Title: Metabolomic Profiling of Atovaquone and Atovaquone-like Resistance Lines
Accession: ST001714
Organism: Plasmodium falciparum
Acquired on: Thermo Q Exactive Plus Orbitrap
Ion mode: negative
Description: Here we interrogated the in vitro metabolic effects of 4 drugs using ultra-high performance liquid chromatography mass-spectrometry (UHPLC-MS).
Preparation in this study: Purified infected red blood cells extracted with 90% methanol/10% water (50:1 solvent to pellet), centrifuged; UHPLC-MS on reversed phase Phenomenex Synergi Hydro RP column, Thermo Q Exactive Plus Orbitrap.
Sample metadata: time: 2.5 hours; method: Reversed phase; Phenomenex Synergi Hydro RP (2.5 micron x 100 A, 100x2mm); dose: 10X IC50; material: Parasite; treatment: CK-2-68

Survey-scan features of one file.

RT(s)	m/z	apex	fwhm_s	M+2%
93	280.140	5.2e6	5	1
93	252.145	1.4e6	5	-
94	298.151	4.2e6	6	2
94	299.138	1.1e6	5	-
95	116.072	2.4e7	5	-
95	255.133	1.4e6	4	-
95	117.075	1.4e6	5	-
95	198.075	3.3e6	6	1
100	128.072	1.3e7	6	-
101	210.075	2.4e6	7	1
104	225.098	4.0e6	6	2
104	165.077	3.6e6	6	1
107	141.017	1.4e7	56	1
107	168.067	1.2e6	12	-
107	156.991	8.7e5	53	-
108	223.020	1.2e6	46	-
115	230.047	1.6e6	7	4
115	148.044	8.3e6	7	5
124	253.086	8.9e5	4	4
134	387.118	2.3e6	24	2
137	217.003	2.3e6	40	-
145	283.164	2.9e6	6	1
145	130.087	5.5e7	7	-
154	212.090	3.7e6	20	-
154	150.042	1.6e6	5	-
155	283.164	2.6e6	6	1
157	130.087	7.4e7	7	-
157	226.075	1.0e6	8	4
157	261.182	7.4e5	5	-
158	333.143	1.7e6	7	1
158	203.067	1.6e6	7	-
158	311.161	9.2e5	6	-
159	180.067	2.6e7	7	-
159	383.123	1.6e6	5	2
159	361.141	1.1e6	5	5
161	181.070	3.0e6	8	-
161	201.124	1.2e6	6	-
162	262.070	1.2e6	9	-
169	135.031	1.4e7	7	-
169	189.052	6.7e6	8	1
